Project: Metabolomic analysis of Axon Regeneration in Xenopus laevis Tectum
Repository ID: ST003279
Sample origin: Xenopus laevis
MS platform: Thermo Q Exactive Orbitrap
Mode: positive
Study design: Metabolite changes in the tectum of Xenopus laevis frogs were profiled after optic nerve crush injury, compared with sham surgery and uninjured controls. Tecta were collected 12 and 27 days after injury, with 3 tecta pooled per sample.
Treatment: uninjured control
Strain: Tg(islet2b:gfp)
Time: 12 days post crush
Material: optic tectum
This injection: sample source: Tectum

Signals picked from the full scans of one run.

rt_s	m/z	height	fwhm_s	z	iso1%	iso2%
48	108.081	6.6e4	7	-	-	-
48	302.284	6.6e4	7	-	-	-
48	94.065	6.4e4	6	-	-	-
48	193.181	5.8e4	6	-	-	-
48	188.164	5.7e4	7	-	-	-
48	763.378	5.4e4	7	-	-	-
48	454.212	5.1e4	7	-	-	-
48	499.221	4.8e4	7	-	-	-
48	272.294	4.6e4	6	-	-	-
48	677.322	4.5e4	8	-	-	-
48	642.368	4.5e4	10	-	-	-
48	169.160	4.4e4	6	-	-	-
48	204.178	4.4e4	7	-	-	-
48	200.200	4.0e4	7	-	-	-
48	545.244	3.9e4	7	-	-	-
48	673.339	3.8e4	8	-	-	-
48	498.238	3.7e4	6	-	-	-
48	686.394	3.5e4	10	-	-	-
48	242.247	3.5e4	6	-	-	-
48	721.348	3.3e4	9	-	-	-
51	132.003	7.3e4	5	-	-	-
52	430.242	5.1e5	4	1	23	-
52	206.082	5.1e5	4	-	-	-
52	443.333	3.0e5	5	1	21	-
52	482.404	2.9e5	5	1	26	-
52	526.430	2.8e5	7	-	-	-
52	487.359	2.7e5	8	-	-	-
52	398.240	2.6e5	8	1	21	-
52	473.263	2.5e5	5	1	28	-
52	459.328	2.4e5	6	1	28	-
52	438.378	2.4e5	5	1	22	-
52	454.372	2.3e5	4	-	-	-
52	453.166	2.3e5	5	1	28	-
52	468.388	2.3e5	5	1	26	-
52	498.398	2.2e5	4	-	-	-
52	437.192	2.0e5	5	1	22	-
52	207.075	2.0e5	4	-	-	-
52	415.302	1.9e5	4	1	23	-
52	327.072	1.9e5	7	-	-	-
52	473.343	1.9e5	7	1	28	-
52	399.249	1.8e5	9	1	21	-
52	179.063	1.7e5	4	-	-	-
52	531.385	1.7e5	7	-	-	-
52	445.312	1.7e5	4	1	23	-
52	434.311	1.7e5	9	1	21	-
52	410.346	1.6e5	5	1	27	-
52	219.094	1.6e5	4	1	12	-
52	429.317	1.6e5	7	1	28	-
52	440.357	1.6e5	4	1	29	-
52	479.358	1.6e5	10	1	32	-
52	424.362	1.6e5	5	1	21	-
52	394.352	1.5e5	10	1	34	-
52	503.354	1.4e5	7	-	-	-
52	401.286	1.4e5	5	1	18	-
52	518.310	1.3e5	5	1	26	-
52	452.320	1.3e5	10	1	24	-
52	396.331	1.2e5	5	1	28	-
52	867.523	1.2e5	5	1	65	-
52	399.307	1.2e5	5	-	-	-
52	516.294	1.1e5	5	1	35	-
52	380.336	9.7e4	10	1	25	-
52	457.276	9.6e4	10	1	19	-
52	659.581	8.7e4	10	1	43	-
52	371.276	8.6e4	4	-	-	-
52	547.359	8.5e4	7	1	30	-
52	477.342	8.3e4	8	-	-	-
52	210.133	8.2e4	10	-	-	-
52	721.505	8.1e4	9	-	-	-
52	503.333	7.8e4	7	1	39	-
52	208.117	7.8e4	10	-	-	-
52	519.328	7.6e4	7	-	-	-
52	461.347	7.4e4	4	-	-	-
52	422.383	7.3e4	5	-	-	-
52	414.214	7.2e4	8	-	-	-
52	489.317	6.9e4	4	-	-	-
52	305.167	6.7e4	12	-	-	-
52	415.210	6.7e4	5	-	-	-
52	459.307	6.6e4	5	-	-	-
52	281.110	6.4e4	4	-	-	-
52	277.082	6.3e4	8	-	-	-
52	221.074	5.9e4	7	-	-	-
52	385.291	5.8e4	8	-	-	-
52	297.105	5.7e4	4	-	-	-
52	698.533	5.7e4	9	1	54	-
52	140.068	5.7e4	10	-	-	-
52	376.258	5.7e4	4	-	-	-
52	461.286	5.6e4	4	-	-	-
52	352.305	5.6e4	10	-	-	-
52	496.419	5.4e4	4	-	-	-
52	173.107	5.3e4	5	-	-	-
52	527.310	5.2e4	4	-	-	-
52	466.409	5.2e4	4	-	-	-
52	198.087	5.2e4	10	-	-	-
52	164.040	5.1e4	4	-	-	-
52	533.343	5.0e4	8	-	-	-
52	367.103	4.9e4	4	-	-	-
52	308.027	4.8e4	6	-	-	-
52	339.152	4.8e4	8	-	-	-
52	505.312	4.8e4	7	-	-	-
52	357.260	4.7e4	5	-	-	-
